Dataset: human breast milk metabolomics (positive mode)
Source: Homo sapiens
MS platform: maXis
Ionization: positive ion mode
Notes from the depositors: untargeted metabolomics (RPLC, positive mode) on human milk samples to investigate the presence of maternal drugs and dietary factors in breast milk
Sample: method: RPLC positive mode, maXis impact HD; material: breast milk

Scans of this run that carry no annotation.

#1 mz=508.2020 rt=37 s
120.081:10000
166.087:7993
149.060:1636
365.111:1367
167.091:995
279.041:903
145.047:892
103.054:733
127.040:640
91.043:563
131.048:547
121.084:525
321.047:514
148.083:471

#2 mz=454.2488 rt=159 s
129.102:10000
136.076:9595
230.153:2052
173.129:1956
200.140:1936
144.065:1888
301.188:1763
119.050:1493
167.119:1473
140.105:1310
228.135:1272
183.152:1176
209.090:1176
84.082:1098

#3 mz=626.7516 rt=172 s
310.179:10000
199.072:7803
136.074:7729
258.108:7607
578.259:6050
147.114:5854
284.156:5098
425.126:5024
129.102:4878
102.055:4634
415.147:4072
540.268:3975
227.068:3611
624.030:3391

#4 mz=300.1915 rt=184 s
202.107:10000
145.051:4739
102.091:3813
123.116:2344
81.069:1750
168.134:1323
228.121:1177
99.047:1115
203.111:1021
123.084:854
112.075:812
88.052:802
103.093:792
180.972:771

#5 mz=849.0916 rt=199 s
326.172:10000
231.096:9658
185.093:8613
203.103:8433
308.159:8013
86.096:6348
213.086:6323
243.134:6323
173.132:5762
217.083:5562
215.140:4678
187.143:4216
195.074:4216
258.150:4116

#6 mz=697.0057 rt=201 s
136.076:10000
629.332:9766
102.054:8193
197.129:7622
129.103:6875
201.124:6484
310.175:6460
500.283:5967
86.097:5942
211.146:5840
130.086:5786
110.070:5454
183.149:5400
147.114:5376

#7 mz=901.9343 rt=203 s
187.145:10000
215.138:7690
540.273:3115
217.084:3049
201.124:2986
508.278:2920
188.144:2418
788.066:2396
169.132:2222
310.177:2135
613.313:2091
431.210:1960
855.027:1938
101.074:1808

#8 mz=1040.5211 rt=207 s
1040.515:10000
133.059:4458
1036.034:3600
157.107:2947
854.796:2928
172.070:2481
825.774:2239
977.533:2144
168.072:2089
264.110:2051
431.289:2051
826.115:1978
858.209:1958
864.483:1828

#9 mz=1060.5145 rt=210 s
1060.510:10000
133.061:7051
104.051:3333
172.073:3237
784.760:3164
692.726:3044
1035.525:2971
1056.263:2827
579.010:2778
264.105:2754
431.295:2754
820.768:2705
1036.028:2632
112.087:2512

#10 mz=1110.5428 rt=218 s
286.177:10000
211.143:3635
183.151:3093
287.179:2607
197.126:1523
219.112:1187
915.312:981
138.056:944
385.246:944
212.144:888
189.125:776
1096.550:682
127.052:673
128.024:673

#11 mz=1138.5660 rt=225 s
286.176:10000
287.177:3020
211.147:1815
183.150:1675
261.162:1625
138.053:1231
906.193:1053
385.260:990
677.189:977
189.123:952
1083.895:901
475.902:876
806.740:876
184.151:863

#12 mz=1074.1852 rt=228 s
286.177:10000
287.180:3081
211.146:2900
183.149:2590
385.243:1281
138.058:1078
244.092:1063
189.128:900
184.151:745
886.780:737
274.178:667
86.097:659
212.150:659
667.290:629

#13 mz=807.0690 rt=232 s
286.176:10000
183.149:7832
211.143:4905
287.179:4666
302.132:2549
159.114:2292
212.153:2181
280.094:1895
189.125:1672
325.124:1417
385.246:1417
213.161:1370
761.813:1370
138.060:1354

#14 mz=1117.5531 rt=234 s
286.177:10000
818.362:1523
184.155:1486
183.146:1473
659.282:1196
386.243:1158
924.936:1108
287.180:1046
916.434:995
261.061:970
402.298:957
940.288:945
366.154:919
975.744:919

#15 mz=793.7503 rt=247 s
311.085:10000
659.101:3921
763.920:2878
213.091:2465
355.041:2266
312.092:2249
226.122:2212
218.023:2032
183.150:1960
284.123:1960
313.073:1726
661.122:1726
197.131:1600
102.059:1475

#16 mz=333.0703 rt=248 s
333.070:10000
133.068:1733
156.083:1447
105.036:1272
108.052:1129
325.087:1113
106.057:1081
173.102:1017
260.931:1017
157.082:1002
177.095:1002
146.087:970
311.080:970
123.086:954

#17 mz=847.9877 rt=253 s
520.753:10000
570.287:6143
676.877:6143
213.088:6118
213.158:5991
619.822:5840
521.251:5508
570.781:5278
712.362:5278
86.099:5049
231.168:4314
428.209:4265
676.364:4011
732.906:3630

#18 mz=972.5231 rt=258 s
226.118:10000
339.202:3521
507.220:3052
454.262:2881
858.447:2241
120.082:2128
340.204:1996
733.338:1978
611.395:1902
914.500:1826
745.400:1732
344.166:1582
245.128:1562
198.123:1544

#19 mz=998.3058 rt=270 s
211.146:10000
136.075:5967
298.174:5693
205.119:5444
197.126:4966
280.160:4761
539.832:4624
169.134:4556
110.071:4077
456.291:3486
296.196:3372
603.338:3281
608.373:3145
138.057:3120

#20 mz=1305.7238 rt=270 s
226.118:10000
453.244:7734
883.500:6299
770.419:6274
268.166:5322
860.944:5225
973.501:5010
340.162:4963
410.237:4893
622.371:4749
186.079:4583
1305.729:4487
318.178:4463
126.059:4392

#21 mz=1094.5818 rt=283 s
226.119:10000
183.148:8633
211.144:7329
217.132:4802
268.167:4265
566.328:4224
136.075:4038
169.096:3872
578.294:3831
324.231:3645
367.234:3374
567.349:3291
245.129:3230
143.116:2961

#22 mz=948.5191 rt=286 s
211.144:10000
268.132:9805
226.122:9346
183.151:6973
286.139:6685
120.080:6611
129.101:6079
245.129:5376
399.224:4673
381.212:4333
602.279:3752
115.086:3633
316.201:3535
371.226:3245

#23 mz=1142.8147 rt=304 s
226.120:10000
341.185:6333
183.151:4983
323.168:3271
438.301:2737
197.128:2654
408.261:2573
470.236:2399
436.259:2363
905.485:2328
84.043:2294
198.128:2153
203.120:2153
211.144:2153

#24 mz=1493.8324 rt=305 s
226.119:10000
436.256:7388
268.130:6733
286.140:5601
381.214:5488
371.229:5273
399.227:4902
323.175:4314
511.288:4141
1059.602:3835
138.055:3813
862.478:3792
115.089:3552
493.271:3354

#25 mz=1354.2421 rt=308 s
410.240:10000
268.166:8340
226.119:7861
473.237:7700
367.232:7676
566.332:7676
1171.609:6577
169.098:6362
211.148:6309
244.165:5854
578.305:5376
340.161:5239
550.299:5186
465.213:5054

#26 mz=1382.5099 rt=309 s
578.296:10000
410.242:7407
226.119:7393
1363.728:6016
1364.728:5796
211.144:5474
465.212:4685
340.161:4612
244.164:4392
183.149:4055
460.216:3923
367.235:3616
268.165:3440
1365.727:3425

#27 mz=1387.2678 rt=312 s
183.151:10000
226.120:6987
1363.722:4275
244.167:4207
318.142:4043
204.087:3784
268.169:3691
682.865:3645
169.098:3621
367.232:3552
136.076:3435
211.144:3435
480.323:3411
567.333:3293

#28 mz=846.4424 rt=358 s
119.085:10000
437.193:7334
415.210:6387
135.081:5024
281.139:2571
416.216:1649
147.065:1068
136.085:1042
120.089:941
111.044:809
133.063:707
281.080:499
129.053:480
216.094:474

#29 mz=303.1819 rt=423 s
171.015:10000
121.015:8564
153.005:7983
155.020:3999
137.008:3555
161.133:2820
203.091:2803
104.981:2017
122.996:1931
303.180:1470
138.988:1418
219.087:1367
156.028:1213
173.012:1213

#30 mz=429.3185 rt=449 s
429.317:10000
311.294:1779
289.224:1110
102.067:1081
165.086:1067
107.085:1024
321.051:967
109.098:953
147.122:911
158.965:911
249.065:911
327.228:896
164.971:868
142.954:853

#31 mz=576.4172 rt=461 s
576.421:10000
488.276:1686
393.217:1617
390.968:1482
95.085:1412
174.013:1412
414.765:1412
459.809:1367
570.744:1344
144.927:1299
366.838:1299
424.849:1299
301.139:1276
344.236:1253

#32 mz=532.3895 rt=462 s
532.391:10000
188.111:1668
154.057:1144
215.075:1144
301.148:1111
186.121:1096
162.996:1079
448.087:1062
195.139:1046
276.140:1030
415.235:981
243.907:948
208.939:915
399.313:915

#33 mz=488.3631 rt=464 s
488.364:10000
235.142:616
267.102:616
304.071:607
266.926:598
268.960:598
332.963:598
336.994:537
145.008:493
303.091:493
336.884:493
453.040:484
344.221:475
394.107:466

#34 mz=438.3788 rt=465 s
239.148:10000
133.087:5391
177.109:2742
89.062:2542
151.100:1700
195.120:1609
83.064:1407
166.966:1371
127.059:1298
133.114:1279
318.279:1261
350.809:1261
170.101:1188
196.131:1188

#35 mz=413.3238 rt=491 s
413.323:10000
109.100:1204
191.183:710
343.222:710
240.818:691
197.040:598
172.028:560
217.030:560
164.119:551
307.258:532
213.122:523
364.842:514
186.998:504
218.939:495

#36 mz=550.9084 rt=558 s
182.896:10000
173.155:9740
369.259:6640
262.144:6284
199.160:6108
184.890:5933
251.120:5933
543.387:5933
90.991:5843
154.982:5843
116.114:5752
133.083:5752
148.983:5577
342.011:5577

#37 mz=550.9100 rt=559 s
173.156:10000
371.241:8892
231.200:5506
246.899:5506
418.791:5506
549.352:5506
117.095:5421
281.304:5169
331.210:5169
139.122:5084
427.320:5000
252.875:4827
384.752:4827
172.104:4743

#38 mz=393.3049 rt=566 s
149.027:10000
393.304:1844
184.894:1575
167.038:1205
150.031:984
122.037:959
107.971:898
195.901:886
113.057:849
131.008:824
137.065:787
184.077:787
165.094:762
179.039:750

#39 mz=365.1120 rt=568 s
365.113:10000
184.895:1288
123.121:1222
149.021:1063
363.184:930
147.127:903
231.100:903
132.087:850
189.174:850
111.119:823
159.121:784
277.200:784
100.054:757
85.030:717

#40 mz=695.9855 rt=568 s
417.250:10000
87.046:9697
284.827:8940
203.131:8789
146.090:7197
346.792:6514
233.173:6440
255.159:6440
475.291:6440
226.953:5908
87.065:5532
341.196:5454
200.126:5303
675.461:5303

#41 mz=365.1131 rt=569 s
365.111:10000
184.893:2098
120.014:1348
226.958:1194
311.147:1087
203.171:1011
204.067:1011
90.976:995
150.040:950
209.878:934
237.111:919
167.031:903
135.115:873
242.850:827

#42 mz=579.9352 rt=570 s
173.157:10000
284.823:9424
115.113:8633
184.892:7266
174.159:7124
371.252:6763
487.335:5757
231.196:5469
543.398:5396
559.377:5181
254.111:5107
327.770:5107
204.084:4963
445.326:4963

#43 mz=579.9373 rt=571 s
184.892:10000
115.112:9385
371.248:8848
117.091:7231
231.203:6846
429.289:6846
173.159:6616
187.971:6230
115.080:5845
99.088:5771
329.262:5464
517.377:5308
301.221:5156
191.025:5078

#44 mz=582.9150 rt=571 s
582.914:10000
173.167:1570
184.891:1476
107.969:972
115.116:682
371.244:674
231.204:614
550.938:606
580.126:589
65.077:563
124.088:555
79.057:546
148.986:546
297.994:546

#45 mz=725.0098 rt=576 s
87.046:10000
203.132:7021
117.095:6587
120.990:6011
352.814:4761
184.895:4614
707.466:3894
172.105:3655
125.060:3318
323.919:3318
291.226:3269
520.917:3220
146.091:3076
157.126:3030

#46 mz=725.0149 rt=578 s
87.045:10000
203.132:7305
117.096:5991
475.306:5620
145.092:4307
352.810:3933
261.178:3782
341.209:3669
140.090:3633
418.258:3484
204.136:3408
384.778:3333
533.343:3259
335.050:3147

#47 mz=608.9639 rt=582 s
173.160:10000
115.116:4924
148.987:3896
369.272:3503
107.973:3323
175.137:3020
289.243:2778
365.112:2629
311.228:2145
597.725:2145
252.879:2054
203.137:2024
135.007:1993
89.065:1964

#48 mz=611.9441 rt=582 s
611.942:10000
184.894:1500
173.158:937
543.413:766
371.253:709
350.806:660
117.094:595
604.422:579
101.066:554
280.960:546
148.994:530
389.249:530
242.863:521
595.482:513

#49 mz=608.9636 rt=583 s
173.160:10000
115.116:6084
175.163:3635
117.095:3208
107.971:3081
252.880:3030
284.823:2524
427.315:2299
231.204:2273
255.159:2146
387.281:2122
603.741:2096
345.331:1869
444.241:1843

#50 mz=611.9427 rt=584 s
611.944:10000
173.159:1003
232.195:648
184.891:640
261.059:640
88.051:600
357.159:600
158.087:584
563.400:584
563.457:560
596.748:560
185.143:553
254.882:553
387.286:553

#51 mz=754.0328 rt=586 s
87.049:10000
417.256:7041
203.136:6069
175.137:5508
284.819:4746
319.220:4490
117.094:3774
266.853:3674
90.981:3418
737.915:3418
226.971:3367
178.900:3264
229.083:3215
185.114:3164

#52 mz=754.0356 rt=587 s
87.048:10000
203.131:7686
475.305:2971
261.181:2725
734.014:2588
157.126:2479
399.254:2397
704.494:2344
341.201:2180
510.730:2152
116.836:2125
750.527:2125
631.427:2043
284.829:2017

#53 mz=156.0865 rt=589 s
156.086:10000
154.073:1571
81.057:1504
128.066:1351
117.068:1132
129.073:1081
142.071:1081
143.075:1064
140.111:1047
120.081:963
115.058:946
86.070:811
112.112:794
136.112:743

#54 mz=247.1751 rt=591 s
124.092:10000
148.092:4194
125.095:2059
80.948:1409
108.070:1130
193.206:1083
107.065:1022
165.114:991
131.092:975
83.063:944
84.106:898
163.103:805
244.215:805
245.111:789

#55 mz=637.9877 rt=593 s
231.205:10000
158.973:9834
162.996:9165
267.058:7500
371.263:7251
184.895:6919
173.158:6831
365.119:6582
215.117:6499
157.129:5581
163.016:5581
117.096:5498
107.973:5249
163.913:5249

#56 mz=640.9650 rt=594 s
640.963:10000
173.159:1112
226.961:879
184.892:789
185.148:735
255.161:637
163.002:628
565.210:619
115.119:610
176.067:601
252.981:601
254.892:583
266.990:574
505.349:574

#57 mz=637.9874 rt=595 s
115.114:10000
184.894:8979
173.161:6611
284.824:5142
231.204:3838
372.249:3755
429.297:3674
117.093:3633
99.088:3428
334.823:3428
581.666:3347
341.002:3103
388.332:2939
311.228:2898

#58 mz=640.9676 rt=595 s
640.965:10000
115.115:651
184.895:580
158.968:559
561.411:559
231.205:521
173.160:439
302.150:396
633.515:380
264.004:374
216.753:353
561.153:353
529.896:347
420.339:342

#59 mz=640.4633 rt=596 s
640.465:10000
173.158:533
115.113:402
389.262:398
81.071:367
445.324:344
311.227:340
243.182:293
254.106:286
545.400:286
87.054:278
623.482:274
447.303:266
243.064:263

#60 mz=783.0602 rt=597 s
87.048:10000
261.177:7959
184.081:7832
200.124:7617
117.095:7065
457.293:5405
319.228:5278
341.202:5278
203.135:5063
229.153:5020
765.518:4851
762.540:4680
284.824:4128
316.210:3533

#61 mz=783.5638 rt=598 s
87.046:10000
200.127:8120
117.093:6797
203.138:6196
184.082:5684
261.180:5469
707.478:4956
317.184:4614
767.535:4614
762.530:4231
229.149:4060
279.187:4060
99.082:3845
258.173:3760

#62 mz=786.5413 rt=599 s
786.541:10000
203.134:7157
107.972:4339
87.048:3884
763.040:3659
534.358:3239
226.960:3075
365.117:3075
117.096:3042
341.209:2817
184.094:2362
315.218:2362
229.153:2332
400.264:2332

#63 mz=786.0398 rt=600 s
786.042:10000
87.047:3859
158.971:3320
184.080:2780
365.116:2091
475.305:1854
258.172:1660
235.922:1508
399.244:1466
200.131:1444
481.809:1444
221.009:1401
341.198:1379
364.028:1379

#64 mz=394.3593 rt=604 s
394.360:10000
134.101:1760
322.266:566
323.268:457
135.106:336
158.972:242
324.274:197
226.962:180
392.226:154
136.108:153
336.287:114
150.074:105
250.179:102
106.067:101

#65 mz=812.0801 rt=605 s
87.046:10000
157.134:8853
203.134:7183
158.086:6782
107.969:5630
233.179:5459
399.251:5171
417.258:5000
115.080:4885
457.302:4885
159.096:4827
475.304:4482
810.091:4253
184.079:4194

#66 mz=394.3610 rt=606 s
394.360:10000
134.102:3276
158.970:530
322.262:498
323.274:426
135.104:338
133.094:314
226.957:314
86.065:253
308.179:229
123.084:192
126.106:192
323.315:192
186.225:186

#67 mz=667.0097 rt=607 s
173.160:10000
158.969:6226
115.119:5332
371.249:3970
365.120:3540
226.961:3501
184.896:3113
663.431:3113
174.166:2917
429.311:2803
208.146:2725
331.008:2725
119.101:2686
175.140:2646

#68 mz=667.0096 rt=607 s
173.160:10000
158.968:8281
115.116:8188
226.958:8057
429.294:7690
117.097:7104
175.141:6064
184.898:4434
186.130:4343
365.120:4343
601.451:3936
559.409:3440
297.048:3257
665.291:3257

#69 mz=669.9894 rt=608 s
669.989:10000
173.162:1148
369.272:1097
226.962:899
429.291:784
231.208:695
365.114:593
89.063:587
485.361:587
158.970:561
617.923:510
560.298:504
667.432:504
120.993:485

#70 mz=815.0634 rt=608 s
815.065:10000
145.094:2867
87.049:2392
229.147:1945
457.279:1889
791.568:1539
768.539:1525
417.270:1482
365.117:1315
293.152:1203
359.215:1049
695.571:1035
707.486:993
233.189:951

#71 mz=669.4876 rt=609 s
669.489:10000
173.160:1265
311.227:796
226.958:787
313.204:459
341.210:429
667.425:411
231.200:407
660.106:403
429.300:394
158.972:389
230.992:389
45.985:372
123.084:372

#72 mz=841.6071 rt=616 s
87.049:10000
203.134:7490
117.094:4653
200.130:3796
820.571:3796
261.179:3564
649.433:3464
533.345:2937
399.245:2871
591.387:2739
206.152:2607
255.172:2607
175.962:2476
403.094:2443

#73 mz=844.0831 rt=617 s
844.089:10000
203.135:1642
216.928:1578
87.047:1268
261.181:1182
417.261:1055
821.086:920
117.094:904
145.091:761
533.345:761
591.398:737
158.970:642
195.156:634
820.578:619

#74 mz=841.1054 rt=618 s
87.048:10000
261.180:6719
175.137:6221
229.146:5840
533.339:5342
319.224:5039
117.095:4810
475.306:4771
233.180:4656
258.173:4619
534.346:3931
204.135:3779
591.395:3740
88.050:3206

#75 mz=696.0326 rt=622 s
173.161:10000
117.093:6665
115.118:5342
158.972:5210
231.203:4919
226.962:4629
185.140:4175
289.246:3689
174.162:3171
692.980:2751
241.120:2330
233.190:2297
269.122:2297
365.114:2297

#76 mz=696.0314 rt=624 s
173.159:10000
115.115:8423
226.962:5913
158.969:4373
90.980:4089
313.211:3928
52.047:3198
116.121:3037
233.195:2996
243.190:2957
290.243:2874
189.184:2793
245.161:2754
387.289:2754

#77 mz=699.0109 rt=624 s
699.012:10000
115.118:1064
173.160:1050
90.978:795
190.061:774
311.228:746
190.936:560
429.294:560
123.957:546
365.118:539
226.961:525
290.252:518
158.972:504
99.087:491

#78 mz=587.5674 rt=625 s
587.568:10000
216.927:714
107.967:596
172.104:596
585.520:504
158.972:494
184.899:413
365.122:386
252.899:376
585.449:376
315.904:370
163.009:349
323.188:349
217.094:338

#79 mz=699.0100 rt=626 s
699.007:10000
243.946:2260
226.963:2034
158.970:1666
365.111:1595
371.255:1356
301.187:1102
139.043:1074
497.409:1074
185.141:1060
203.134:1003
369.803:1003
485.353:1003
561.423:989

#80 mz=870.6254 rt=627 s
200.129:10000
157.128:7715
261.177:7666
87.048:7573
475.297:6431
203.135:6333
341.205:5239
145.092:5000
226.960:4570
175.139:4143
319.219:3953
765.520:3953
117.096:3809
573.364:3809

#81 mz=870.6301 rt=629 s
203.135:10000
229.151:9375
591.384:8467
87.047:6533
117.096:6138
145.096:5454
708.456:5396
800.384:4944
200.132:4829
476.312:4773
619.547:4717
475.295:4602
341.208:4490
259.182:4260

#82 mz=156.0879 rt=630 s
156.087:10000
115.906:1268
96.052:1195
129.075:1158
130.089:1085
128.065:1066
130.070:1066
112.076:845
77.004:827
143.075:809
154.127:551

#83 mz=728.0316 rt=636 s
728.035:10000
174.163:1104
173.162:1008
445.332:866
672.917:837
726.510:732
115.115:685
355.229:647
114.838:637
300.988:637
187.013:628
247.067:619
465.307:619
359.317:609

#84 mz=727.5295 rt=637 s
727.531:10000
173.159:767
115.117:731
685.456:630
216.930:565
231.208:565
157.132:541
429.295:541
638.644:541
543.411:499
284.822:475
226.958:457
383.206:457
427.317:457

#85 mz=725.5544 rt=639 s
173.161:10000
231.207:6909
115.117:5811
371.254:4868
226.957:4292
369.274:4189
185.144:3979
174.167:3926
216.930:3926
499.223:3770
116.119:3665
319.233:3665
510.334:3665
429.292:3613

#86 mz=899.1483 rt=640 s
87.047:10000
203.134:9385
417.257:9155
226.958:8306
175.132:7539
649.456:7231
404.947:6924
177.118:6387
879.206:6309
352.913:5845
206.145:5615
146.094:5464
320.225:5078
345.750:5078

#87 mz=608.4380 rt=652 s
608.440:10000
199.002:1700
218.927:1514
605.448:1482
148.992:1388
153.101:1077
343.197:1046
216.926:1030
271.126:1014
445.332:1014
606.424:1014
213.206:983
234.988:983
489.438:967

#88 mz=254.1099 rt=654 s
87.048:10000
172.103:5625
112.081:4170
101.062:2717
212.251:1675
186.120:1589
194.081:1470
116.074:1316
124.152:1196
173.103:1196
88.054:1145
107.967:1111
127.088:1060
161.119:1042

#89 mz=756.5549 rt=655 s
756.554:10000
173.158:1774
174.168:1350
221.018:1091
287.165:1091
158.967:1078
246.137:1010
214.162:982
711.770:969
247.201:914
748.040:900
315.177:859
430.306:846
754.376:846

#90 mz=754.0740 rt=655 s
173.161:10000
226.959:8262
214.164:7329
145.097:6396
158.969:6333
214.192:4658
115.114:4473
361.256:4409
507.359:4348
749.780:4285
534.047:4224
209.093:4163
710.434:4163
391.013:4099

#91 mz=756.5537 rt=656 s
756.553:10000
158.971:4525
115.081:2426
163.019:2426
173.160:1880
283.003:1826
502.284:1826
734.508:1826
387.229:1771
407.026:1771
173.117:1717
670.036:1717
205.051:1690
216.933:1662
